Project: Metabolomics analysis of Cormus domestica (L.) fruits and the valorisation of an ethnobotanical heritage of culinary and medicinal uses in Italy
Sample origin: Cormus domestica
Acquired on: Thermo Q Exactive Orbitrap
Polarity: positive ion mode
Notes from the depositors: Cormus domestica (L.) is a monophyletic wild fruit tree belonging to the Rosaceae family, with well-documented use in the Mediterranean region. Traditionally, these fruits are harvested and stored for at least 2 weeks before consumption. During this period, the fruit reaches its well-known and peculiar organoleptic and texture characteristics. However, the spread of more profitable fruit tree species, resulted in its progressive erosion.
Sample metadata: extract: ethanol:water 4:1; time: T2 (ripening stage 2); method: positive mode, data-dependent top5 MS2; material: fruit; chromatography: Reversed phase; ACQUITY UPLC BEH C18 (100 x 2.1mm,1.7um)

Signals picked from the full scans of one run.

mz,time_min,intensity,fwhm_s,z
203.0487,7.73,1.0e6,8,-
363.1775,7.73,7.7e5,5,-
369.2249,7.73,6.7e5,14,-
263.1616,7.75,1.7e6,4,-
244.2269,7.75,1.1e6,3,-
233.1509,7.75,1.0e6,4,-
183.1379,7.75,7.4e5,6,-
193.1586,7.75,7.0e5,5,-
437.2144,7.76,7.6e5,7,-
239.1616,7.77,3.7e6,4,-
74.0599,7.77,1.0e6,251,-
186.9809,7.77,6.8e5,147,-
141.9585,7.79,3.9e6,10,-
223.1688,7.79,2.0e6,5,-
566.4276,7.79,1.6e6,4,3
241.1407,7.79,1.6e6,9,-
871.1194,7.79,1.3e6,4,2
261.1460,7.79,1.3e6,7,-
573.7548,7.79,9.8e5,4,3
581.0821,7.79,8.5e5,4,3
205.1585,7.79,7.7e5,5,-
588.4093,7.80,1.9e6,4,3
359.2038,7.80,1.7e6,3,-
277.1774,7.81,5.1e6,6,1
255.1953,7.81,3.4e6,5,1
539.2097,7.81,2.0e6,3,-
237.1847,7.81,1.3e6,6,-
172.2059,7.81,1.2e6,4,-
325.1620,7.81,1.0e6,5,-
300.2533,7.81,6.7e5,4,-
272.2220,7.81,6.6e5,4,-
334.2739,7.84,7.2e5,4,-
277.1410,7.85,2.6e6,5,-
255.1589,7.85,2.0e6,4,-
256.0458,7.85,1.8e6,4,-
611.4494,7.85,7.2e5,3,3
618.7770,7.85,6.4e5,3,3
278.0279,7.87,1.8e6,4,-
626.1040,7.87,1.2e6,5,3
604.1221,7.87,9.4e5,3,3
246.2426,7.87,9.4e5,3,-
267.1929,7.88,2.4e6,4,-
336.2895,7.88,7.3e5,4,-
339.2144,7.89,6.6e5,15,-
346.3102,7.91,6.8e6,9,1
423.2352,7.91,8.6e5,6,-
244.1906,7.92,7.3e6,4,-
266.1725,7.92,7.0e6,3,1
226.1799,7.92,4.9e6,4,-
202.2163,7.92,1.3e6,3,-
297.1961,7.93,1.4e6,6,-
187.1803,7.93,7.9e5,3,-
211.1300,7.95,2.9e6,4,-
249.1847,7.95,1.5e6,5,-
271.1666,7.95,1.0e6,3,-
262.0329,7.96,2.5e6,4,-
351.1776,7.96,2.1e6,10,1
237.1457,7.96,2.0e6,6,1
240.0509,7.96,1.6e6,4,-
228.2320,7.96,8.9e5,4,-
210.9992,7.96,8.5e5,3,-
141.9585,7.98,4.0e6,15,-
151.9495,7.98,2.0e6,244,-
367.2090,7.98,9.6e5,41,-
229.1796,7.98,9.1e5,7,-
225.1485,7.98,8.7e5,5,-
279.0932,7.99,6.3e6,4,1
282.2038,7.99,6.2e6,4,1
228.1956,7.99,5.3e6,4,1
250.1775,7.99,5.1e6,4,1
301.0751,7.99,3.2e6,4,1
247.1302,7.99,1.7e6,5,-
184.9853,7.99,1.6e6,148,-
165.1272,7.99,1.3e6,4,-
249.1459,8.00,8.3e5,6,-
447.2925,8.02,1.4e6,6,1
203.0487,8.02,1.4e6,10,-
295.1881,8.03,1.6e6,6,-
125.9861,8.04,4.8e6,23,-
248.1044,8.04,2.6e6,4,1
226.1224,8.04,2.3e6,4,-
129.0521,8.06,4.6e6,103,-
194.1514,8.06,3.8e6,3,-
347.1827,8.06,1.1e6,5,-
323.1828,8.06,9.7e5,12,-
335.2191,8.06,8.1e5,6,-
198.1851,8.06,7.9e5,4,-
223.1679,8.07,1.6e6,6,-
363.2139,8.08,7.2e5,9,-
239.1251,8.10,5.6e6,5,1
346.3102,8.10,3.9e6,4,-
217.1432,8.10,2.6e6,5,-
383.1675,8.10,1.3e6,3,-
362.3051,8.10,1.1e6,6,-
207.1741,8.10,9.3e5,6,-
411.2352,8.10,8.8e5,12,-
225.1847,8.10,8.1e5,6,-
267.1929,8.11,2.1e6,5,-
261.1460,8.11,1.9e6,5,-
245.1510,8.11,1.7e6,6,1
